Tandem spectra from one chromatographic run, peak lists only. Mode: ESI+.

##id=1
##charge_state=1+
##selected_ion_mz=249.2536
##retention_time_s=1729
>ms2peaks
(127.0683, 4)
(159.1087, 7)
(161.0620, 18)
(167.1757, 4)
(169.1735, 7)
(170.0012, 5)
(171.1526, 5)
(173.2124, 16)
(189.2394, 13)
(203.1653, 18)
(206.0611, 5)
(208.1563, 5)
(213.2569, 24)
(231.2206, 100)

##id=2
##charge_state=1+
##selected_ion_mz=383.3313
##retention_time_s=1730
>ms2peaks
(123.1658, 5)
(137.1338, 4)
(149.1577, 6)
(157.1937, 12)
(163.1860, 19)
(175.2091, 5)
(197.2000, 5)
(251.0511, 4)
(257.3057, 5)
(295.2623, 5)
(295.9944, 3)
(299.1709, 10)
(309.3693, 4)
(321.2305, 3)
(322.3487, 11)
(323.2346, 33)
(324.2734, 11)
(325.3497, 10)
(327.2765, 10)
(330.8365, 4)
(337.3968, 6)
(342.3722, 4)
(347.3997, 5)
(348.3519, 7)
(355.3749, 10)
(356.1942, 4)
(365.3283, 100)
(366.3257, 31)

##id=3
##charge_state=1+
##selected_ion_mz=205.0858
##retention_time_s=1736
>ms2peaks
(121.8775, 72)
(144.9156, 79)
(163.9681, 96)
(165.9685, 88)
(185.8950, 79)
(188.8799, 70)
(190.0939, 77)
(192.1307, 79)
(200.7634, 91)
(205.0854, 100)

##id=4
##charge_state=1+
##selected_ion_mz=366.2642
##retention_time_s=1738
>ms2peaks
(95.1319, 6)
(122.9899, 5)
(151.1762, 4)
(155.0956, 3)
(169.1012, 4)
(204.2516, 5)
(207.2343, 4)
(211.2517, 9)
(227.0673, 8)
(234.7708, 9)
(238.1483, 4)
(249.2602, 5)
(251.2612, 6)
(267.2812, 11)
(268.3212, 3)
(279.1997, 13)
(280.1409, 5)
(281.2605, 6)
(283.1927, 4)
(291.3089, 8)
(297.1227, 5)
(303.2983, 9)
(305.3089, 5)
(306.3532, 31)
(307.1165, 8)
(309.1509, 44)
(310.7993, 10)
(322.1565, 7)
(322.8652, 5)
(330.4044, 5)
(331.4062, 22)
(339.8612, 7)
(348.3583, 98)
(349.4009, 100)

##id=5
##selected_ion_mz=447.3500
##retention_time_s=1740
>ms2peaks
(85.0871, 26)
(141.0896, 81)
(141.9642, 3)
(149.1341, 5)
(155.1846, 3)
(167.0713, 4)
(289.1729, 100)
(307.2636, 29)
(317.1429, 3)
(358.0665, 4)
(387.3111, 10)
(389.2582, 7)
(403.3495, 5)
(405.3687, 5)
(406.3564, 7)
(412.3298, 5)
(429.4270, 38)
(430.4832, 19)
(431.2691, 21)
(439.1613, 7)

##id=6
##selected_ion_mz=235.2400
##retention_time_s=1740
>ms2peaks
(118.1227, 100)
(132.1384, 5)

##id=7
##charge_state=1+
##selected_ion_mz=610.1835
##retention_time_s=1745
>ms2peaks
(149.0448, 15)
(167.0553, 4)
(221.0841, 27)
(239.0945, 13)
(266.9986, 3)
(281.0509, 13)
(285.0096, 25)
(299.0616, 17)
(344.9761, 5)
(355.0697, 100)
(400.9841, 10)
(415.0367, 9)
(418.9951, 6)

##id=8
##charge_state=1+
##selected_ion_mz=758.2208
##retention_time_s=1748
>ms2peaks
(111.0446, 3)
(147.0650, 6)
(149.0447, 72)
(167.0552, 11)
(184.0731, 100)
(221.0838, 34)
(225.0423, 29)
(239.0941, 17)
(266.9995, 3)
(281.0508, 55)
(283.2602, 3)
(285.0099, 16)
(299.0616, 75)
(326.9650, 5)
(341.0176, 28)
(344.9759, 27)
(355.0693, 18)
(359.0282, 54)
(400.9794, 4)
(415.0365, 17)
(609.9277, 3)
(677.8037, 3)

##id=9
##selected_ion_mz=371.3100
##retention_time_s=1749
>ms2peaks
(101.0594, 26)
(104.0297, 12)
(106.9160, 13)
(106.9557, 10)
(106.9593, 11)
(111.0440, 62)
(120.0637, 11)
(128.9531, 22)
(129.0547, 62)
(133.0857, 100)
(147.0657, 24)
(171.8495, 14)
(223.0869, 16)
(224.2375, 12)
(268.2628, 55)
(285.0091, 37)
(330.8593, 12)
(355.0698, 69)
(359.1063, 16)

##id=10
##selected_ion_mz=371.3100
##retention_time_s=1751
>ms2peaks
(89.1143, 4)
(111.1350, 4)
(129.0028, 18)
(133.1044, 10)
(147.1346, 17)
(177.2123, 10)
(241.2990, 19)
(259.2704, 76)
(283.2430, 7)
(287.1622, 6)
(297.3185, 6)
(309.2616, 7)
(311.2683, 12)
(312.1146, 5)
(329.2047, 3)
(353.3519, 100)
(355.1844, 77)

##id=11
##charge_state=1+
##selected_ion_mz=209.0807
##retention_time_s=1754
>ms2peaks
(123.1175, 4)
(149.0480, 74)
(167.1059, 48)
(167.9682, 3)
(181.1286, 4)
(191.0096, 100)
(192.2050, 6)

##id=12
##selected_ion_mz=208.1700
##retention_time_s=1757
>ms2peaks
(77.1009, 11)
(110.9050, 12)
(116.0377, 10)
(120.1323, 4)
(133.1608, 20)
(138.0939, 5)
(148.0753, 58)
(149.0690, 17)
(151.1568, 8)
(152.0167, 7)
(164.9779, 21)
(166.1331, 100)
(167.1474, 27)
(179.1709, 12)
(190.1797, 61)
(191.1584, 85)
(192.1979, 22)

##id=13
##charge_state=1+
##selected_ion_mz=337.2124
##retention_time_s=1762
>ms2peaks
(96.9507, 4)
(123.1144, 4)
(155.1292, 4)
(177.1874, 6)
(193.1491, 4)
(213.9626, 5)
(221.2280, 5)
(223.2472, 4)
(225.2440, 6)
(237.1798, 12)
(238.1888, 3)
(249.2169, 5)
(252.2144, 5)
(263.2038, 6)
(275.3286, 5)
(277.3020, 34)
(278.1949, 3)
(279.3069, 10)
(281.1790, 8)
(293.0374, 4)
(295.3411, 29)
(301.3260, 13)
(319.3569, 100)
(320.2679, 13)
(321.0742, 6)

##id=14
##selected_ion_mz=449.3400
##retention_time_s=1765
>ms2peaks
(97.1097, 4)
(109.1266, 6)
(177.0553, 7)
(193.1287, 4)
(277.1992, 8)
(285.1973, 3)
(290.2574, 6)
(291.1886, 12)
(315.2923, 5)
(329.1739, 9)
(335.3823, 4)
(361.3978, 9)
(362.3146, 4)
(364.0589, 7)
(365.1398, 4)
(371.3920, 4)
(373.3453, 3)
(375.3228, 10)
(389.2314, 36)
(390.1494, 3)
(391.2399, 8)
(392.2196, 3)
(395.4084, 4)
(403.4787, 5)
(404.6959, 9)
(406.3756, 7)
(407.2931, 7)
(408.2237, 3)
(413.4496, 7)
(414.3146, 4)
(415.3430, 4)
(421.3332, 5)
(431.3396, 100)
(432.4999, 48)
(438.3698, 4)
(440.9905, 5)

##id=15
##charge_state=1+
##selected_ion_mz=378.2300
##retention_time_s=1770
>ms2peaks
(308.2603, 100)
(309.2071, 14)
(321.2086, 21)
(322.2738, 5)
(342.9770, 3)
(360.4028, 11)
(361.3683, 18)

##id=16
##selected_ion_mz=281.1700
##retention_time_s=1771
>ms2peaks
(149.1037, 6)
(150.0220, 9)
(151.0815, 10)
(181.1693, 3)
(193.1186, 3)
(205.0785, 22)
(206.1038, 53)
(207.1020, 100)
(221.1066, 10)
(235.2888, 6)
(239.2041, 4)
(245.2867, 7)
(263.2066, 47)
(264.2734, 9)

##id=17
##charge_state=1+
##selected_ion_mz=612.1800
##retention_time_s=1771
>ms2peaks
(133.0860, 4)
(149.0448, 19)
(151.0418, 5)
(167.0557, 5)
(221.0838, 30)
(222.0847, 8)
(223.0799, 12)
(239.0946, 12)
(240.0940, 5)
(241.0920, 7)
(266.9992, 4)
(281.0515, 13)
(282.0509, 5)
(283.0474, 9)
(283.2647, 3)
(285.0091, 27)
(286.0098, 10)
(287.0063, 19)
(299.0618, 15)
(300.0615, 8)
(301.0592, 10)
(311.2942, 18)
(312.2975, 27)
(313.3022, 12)
(346.9740, 6)
(355.0693, 61)
(356.0705, 36)
(357.0677, 100)
(400.9838, 5)
(401.9864, 5)
(402.9827, 13)
(417.0356, 10)
(420.9928, 7)
(491.0524, 4)

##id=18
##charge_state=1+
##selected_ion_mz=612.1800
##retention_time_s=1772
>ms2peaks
(221.1526, 4)
(281.1592, 3)
(283.1997, 7)
(355.1559, 57)
(356.1423, 43)
(357.1316, 100)
(357.9086, 4)
(371.1563, 4)
(373.2008, 6)
(527.4716, 3)
(552.4501, 5)
(577.6858, 3)
(579.1605, 6)
(593.8679, 5)
(594.7239, 55)
(595.6318, 36)

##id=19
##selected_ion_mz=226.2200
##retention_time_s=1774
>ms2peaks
(140.0651, 5)
(141.1446, 4)
(153.1389, 12)
(154.1399, 3)
(166.1244, 100)
(184.2324, 17)
(185.1921, 13)
(186.1528, 7)
(194.1743, 14)
(208.2195, 93)

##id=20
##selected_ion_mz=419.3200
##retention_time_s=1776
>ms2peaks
(127.1140, 46)
(139.1653, 7)
(148.9946, 17)
(177.1562, 17)
(195.1612, 18)
(197.0849, 9)
(211.2432, 8)
(234.2360, 8)
(275.1609, 83)
(285.2814, 11)
(293.2422, 45)
(301.3362, 9)
(304.2066, 8)
(306.2642, 14)
(307.2497, 20)
(308.2780, 8)
(327.0993, 8)
(331.4108, 9)
(342.3817, 9)
(345.3542, 16)
(346.9494, 12)
(356.2314, 8)
(359.1716, 22)
(360.0283, 9)
(361.2846, 11)
(363.1062, 17)
(373.4331, 8)
(374.4584, 8)
(375.3434, 27)
(377.2361, 16)
(383.3157, 14)
(400.7865, 12)
(401.4108, 100)
(402.2709, 84)
(403.1445, 10)
(411.4984, 18)

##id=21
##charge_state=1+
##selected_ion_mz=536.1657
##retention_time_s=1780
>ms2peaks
(147.0658, 4)
(149.0448, 63)
(167.0553, 14)
(193.0490, 4)
(221.0840, 13)
(223.0633, 11)
(225.0419, 4)
(239.0950, 6)
(281.0511, 79)
(299.0617, 100)
(326.9657, 8)
(341.0182, 12)
(344.9761, 27)
(359.0284, 14)
(415.0366, 41)

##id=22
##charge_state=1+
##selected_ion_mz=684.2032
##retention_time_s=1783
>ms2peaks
(149.0447, 55)
(167.0551, 11)
(221.0840, 47)
(223.0631, 7)
(225.0425, 41)
(239.0944, 18)
(266.9989, 5)
(281.0508, 14)
(285.0095, 41)
(299.0612, 19)
(324.9863, 8)
(341.0179, 61)
(344.9742, 3)
(355.0691, 32)
(359.0281, 100)
(400.9843, 15)
(418.9958, 10)
(429.0912, 4)

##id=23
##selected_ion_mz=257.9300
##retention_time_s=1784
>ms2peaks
(90.0550, 24)
(113.0595, 4)
(150.1025, 5)
(223.1341, 5)
(236.7766, 4)
(240.0987, 4)
(240.1234, 4)
(254.9930, 4)
(257.9325, 100)

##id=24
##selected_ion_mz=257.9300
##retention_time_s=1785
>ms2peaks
(76.0390, 4)
(142.1466, 3)
(159.1750, 3)
(165.1884, 4)
(173.1208, 5)
(185.2054, 3)
(195.2253, 5)
(197.8958, 15)
(212.9120, 14)
(216.1122, 5)
(241.2384, 100)

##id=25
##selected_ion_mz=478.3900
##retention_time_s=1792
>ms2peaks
(260.9559, 4)
(286.3343, 5)
(292.9006, 7)
(309.1642, 7)
(320.2899, 6)
(321.2158, 6)
(325.3198, 8)
(330.3785, 6)
(355.2655, 5)
(360.9131, 8)
(363.2483, 20)
(364.2706, 7)
(367.3650, 5)
(370.9706, 6)
(379.1148, 10)
(391.4000, 9)
(405.3001, 8)
(415.0950, 11)
(417.5056, 10)
(418.3636, 23)
(419.2376, 14)
(419.9997, 10)
(421.0839, 6)
(425.4886, 7)
(432.3588, 7)
(433.3612, 19)
(434.2826, 5)
(435.2123, 8)
(436.3686, 6)
(437.0835, 6)
(438.0170, 6)
(442.4951, 7)
(460.3170, 93)
(461.4019, 100)
(462.3567, 6)
(470.0778, 9)

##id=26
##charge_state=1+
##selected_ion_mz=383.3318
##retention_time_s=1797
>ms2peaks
(109.0887, 3)
(137.0665, 4)
(149.1251, 5)
(155.1855, 4)
(157.0398, 6)
(163.2080, 18)
(165.1522, 4)
(175.1301, 3)
(177.2140, 7)
(183.1382, 3)
(191.2389, 4)
(193.0581, 4)
(201.2534, 4)
(213.2047, 4)
(219.2187, 3)
(227.1596, 3)
(247.1637, 33)
(253.1838, 7)
(255.2683, 3)
(267.2959, 3)
(271.2462, 5)
(285.1808, 6)
(299.3694, 3)
(301.2281, 4)
(309.3272, 5)
(322.8195, 27)
(324.1284, 7)
(325.2677, 9)
(327.2076, 9)
(337.3370, 6)
(351.2703, 4)
(355.4342, 8)
(365.2700, 100)
(366.3093, 16)

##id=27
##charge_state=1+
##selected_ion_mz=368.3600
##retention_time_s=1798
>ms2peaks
(109.1499, 4)
(130.0759, 5)
(141.1673, 4)
(169.1228, 5)
(193.2176, 5)
(194.0616, 5)
(200.1920, 4)
(207.2633, 8)
(220.2259, 6)
(242.0802, 4)
(249.3084, 6)
(252.2672, 8)
(265.2116, 8)
(267.2154, 4)
(281.3050, 7)
(284.0713, 4)
(285.3313, 4)
(291.3480, 5)
(293.3396, 5)
(295.2707, 6)
(305.2412, 11)
(307.7589, 24)
(309.2814, 25)
(310.0069, 7)
(311.2653, 24)
(312.3213, 4)
(323.3697, 31)
(325.1390, 4)
(326.3470, 14)
(327.1853, 41)
(328.8562, 5)
(332.2517, 14)
(333.3835, 25)
(350.3336, 100)
(351.3752, 59)
(359.7547, 11)

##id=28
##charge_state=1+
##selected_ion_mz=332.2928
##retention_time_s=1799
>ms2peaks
(135.9952, 4)
(148.1839, 7)
(155.1856, 7)
(171.1930, 6)
(196.9863, 8)
(227.0515, 9)
(228.1672, 4)
(255.2498, 17)
(258.2455, 10)
(261.2702, 5)
(269.3031, 22)
(272.2468, 14)
(274.1524, 12)
(287.2057, 7)
(290.2089, 95)
(291.1023, 7)
(296.9333, 13)
(304.3347, 7)
(314.2056, 36)
(315.1826, 100)
(316.2913, 7)

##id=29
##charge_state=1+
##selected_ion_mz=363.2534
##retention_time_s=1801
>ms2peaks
(99.1037, 46)
(149.0375, 21)
(151.1880, 4)
(247.0821, 100)
(265.1790, 22)
(303.1644, 7)
(307.2294, 5)
(319.3163, 4)
(321.2232, 4)
(345.3308, 22)
(346.2053, 8)

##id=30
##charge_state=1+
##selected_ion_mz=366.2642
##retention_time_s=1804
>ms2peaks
(260.2132, 4)
(269.2744, 5)
(275.8243, 3)
(281.7477, 11)
(287.3575, 4)
(288.9773, 5)
(293.3094, 3)
(303.3124, 3)
(305.3310, 3)
(307.2122, 17)
(308.2212, 17)
(309.1231, 22)
(321.2325, 12)
(322.2054, 13)
(322.8855, 5)
(324.3723, 10)
(340.2499, 11)
(348.3896, 100)
(349.3411, 80)
(350.1797, 7)

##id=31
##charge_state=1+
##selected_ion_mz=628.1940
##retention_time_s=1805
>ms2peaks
(296.2976, 6)
(297.3127, 8)
(311.3744, 6)
(341.4159, 16)
(342.3785, 9)
(355.3503, 7)
(357.1948, 5)
(371.3165, 10)
(373.2401, 9)
(383.4458, 6)
(415.3741, 22)
(439.3615, 5)
(445.3282, 13)
(450.4891, 6)
(468.4657, 11)
(492.4236, 7)
(508.8100, 12)
(510.3442, 6)
(540.0448, 13)
(543.2914, 16)
(548.3721, 8)
(554.1406, 15)
(565.4983, 8)
(568.1785, 23)
(570.5432, 18)
(571.4888, 9)
(579.6020, 7)
(581.7994, 7)
(584.4221, 6)
(585.1591, 6)
(592.4561, 13)
(593.6965, 12)
(601.2961, 5)
(610.5061, 70)
(611.5497, 100)
(619.9556, 23)

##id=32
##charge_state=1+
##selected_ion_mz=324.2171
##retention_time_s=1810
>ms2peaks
(102.0201, 44)
(122.9117, 41)
(138.8740, 40)
(144.0437, 36)
(149.0241, 78)
(224.9113, 43)
(224.9566, 40)
(292.2191, 42)
(304.0673, 41)
(306.1688, 100)
(306.2738, 50)
(314.2924, 40)

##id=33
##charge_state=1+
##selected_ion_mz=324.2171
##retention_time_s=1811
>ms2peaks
(168.2141, 5)
(264.2528, 7)
(265.2357, 4)
(266.1488, 4)
(279.2156, 100)
(280.0144, 4)
(306.3129, 27)

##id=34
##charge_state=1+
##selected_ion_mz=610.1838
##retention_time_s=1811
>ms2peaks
(149.0448, 16)
(167.0555, 4)
(221.0840, 29)
(239.0946, 13)
(266.9983, 4)
(281.0511, 15)
(285.0096, 26)
(299.0616, 18)
(311.2940, 4)
(344.9764, 5)
(355.0697, 100)
(400.9840, 11)
(415.0366, 10)
(418.9942, 6)

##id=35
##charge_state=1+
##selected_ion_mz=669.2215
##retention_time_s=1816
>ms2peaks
(179.8774, 8)
(270.3323, 11)
(302.2635, 7)
(453.4000, 17)
(464.9017, 6)
(470.5254, 6)
(484.1582, 7)
(494.5810, 8)
(502.5441, 7)
(527.1343, 7)
(528.5179, 9)
(530.4878, 10)
(533.1636, 10)
(537.5491, 33)
(546.8863, 24)
(549.6933, 10)
(551.3010, 14)
(571.6508, 57)
(575.4877, 6)
(584.3336, 14)
(585.1928, 16)
(593.1237, 14)
(606.1228, 10)
(609.5116, 45)
(610.3461, 13)
(611.6014, 21)
(623.5957, 6)
(624.9333, 11)
(630.3481, 28)
(631.2172, 18)
(633.8981, 20)
(634.7921, 8)
(651.4536, 100)
(652.4974, 78)
(653.5294, 15)
(660.1660, 21)

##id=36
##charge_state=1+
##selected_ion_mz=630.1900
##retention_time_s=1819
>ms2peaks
(234.0041, 10)
(263.2977, 11)
(268.8655, 12)
(285.1615, 8)
(328.3711, 13)
(343.3954, 12)
(372.2964, 12)
(377.3396, 9)
(381.4323, 12)
(391.3936, 12)
(414.3603, 23)
(485.0026, 18)
(488.0684, 13)
(497.2268, 13)
(501.5273, 12)
(512.1955, 9)
(531.6137, 17)
(534.3920, 14)
(540.1520, 9)
(544.2019, 9)
(545.3691, 24)
(552.9209, 10)
(554.5117, 18)
(567.4363, 9)
(568.5093, 9)
(569.8711, 10)
(570.5712, 18)
(572.4533, 26)
(586.2606, 19)
(587.1511, 28)
(594.2972, 29)
(595.6031, 41)
(598.8629, 8)
(599.9503, 8)
(612.4914, 100)
(613.6098, 90)

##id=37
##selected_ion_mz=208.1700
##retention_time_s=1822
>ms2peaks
(71.1021, 8)
(113.1250, 13)
(133.1551, 13)
(136.1705, 9)
(163.2074, 8)
(165.0522, 5)
(166.1194, 60)
(167.1280, 46)
(190.2011, 66)
(191.1286, 100)
(193.1984, 3)

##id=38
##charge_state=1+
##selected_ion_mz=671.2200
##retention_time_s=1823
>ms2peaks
(286.2579, 22)
(357.3222, 7)
(371.3243, 14)
(380.4583, 6)
(444.5213, 17)
(457.7273, 7)
(484.4620, 10)
(494.9970, 6)
(503.1919, 8)
(532.8332, 6)
(539.5769, 10)
(544.9820, 8)
(548.9227, 18)
(551.4684, 18)
(556.9429, 12)
(567.3370, 12)
(573.5250, 100)
(582.1022, 7)
(583.3976, 11)
(585.2573, 8)
(586.2025, 13)
(595.5987, 31)
(608.0101, 8)
(609.3730, 16)
(611.4066, 19)
(612.8097, 15)
(613.6415, 17)
(625.5305, 8)
(627.3214, 8)
(629.1968, 8)
(635.6703, 8)
(647.3768, 8)
(652.7736, 45)
(653.6638, 77)
(654.5731, 40)
(662.5339, 8)

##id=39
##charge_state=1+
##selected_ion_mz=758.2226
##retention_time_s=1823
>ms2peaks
(103.1427, 6)
(132.1138, 5)
(133.9674, 5)
(149.0448, 66)
(167.0549, 18)
(221.0843, 53)
(225.0430, 41)
(230.0756, 5)
(234.9626, 6)
(239.0943, 19)
(281.0513, 73)
(285.0070, 11)
(295.0961, 6)
(299.0619, 100)
(326.9646, 7)
(328.2257, 5)
(339.9994, 6)
(341.0182, 62)
(344.9763, 23)
(355.0702, 47)
(359.0290, 71)
(415.0366, 62)
(429.0907, 13)
(470.2895, 5)
(502.6974, 5)
(531.1378, 5)
(581.9362, 6)
(606.2479, 6)
(625.8937, 6)
(637.7705, 6)
(663.5485, 5)
(699.6987, 6)
(724.5239, 6)
(733.6085, 5)

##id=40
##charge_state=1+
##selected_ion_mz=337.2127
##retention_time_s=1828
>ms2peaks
(83.1175, 8)
(123.1010, 6)
(169.1719, 6)
(179.1194, 6)
(183.1446, 4)
(193.2215, 11)
(207.1856, 8)
(209.2560, 4)
(221.2112, 6)
(236.0808, 5)
(237.1844, 8)
(239.2000, 3)
(249.1956, 10)
(252.1514, 6)
(275.3239, 4)
(277.3145, 44)
(278.1809, 5)
(279.3071, 8)
(280.3248, 5)
(294.2574, 4)
(306.8085, 5)
(319.3170, 100)
(320.2566, 23)
(321.3947, 6)

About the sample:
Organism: Mus musculus; MERS coronavirus
Instrument: LTQ Orbitrap Velos
Study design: Lipidomics of lungs from hDPP4 transgenic mice infected with mouse-adapted icMERS-CoV at two doses, compared with mock-infected controls, sampled on days 2, 4 and 7. The study is part of a multi-omics compendium of host responses to viral infection.
Preparation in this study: MPLEx chloroform/methanol extraction of lung homogenate; lipid (organic) phase analysed by LC-MS/MS on an LTQ Orbitrap Velos, positive mode, HSS T3 column.
Run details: material: lung; time: day 7; dose: 5x10^4 pfu; treatment: icMERS-CoV MA1 infection, 5x10^4 pfu; strain: C57BL/6J-hDPP4; method: lipidomics LC-MS/MS positive mode, LTQ Orbitrap Velos, HSS T3
Project: Mouse lung lipidome response to an icMERS coronavirus MM001
Keywords: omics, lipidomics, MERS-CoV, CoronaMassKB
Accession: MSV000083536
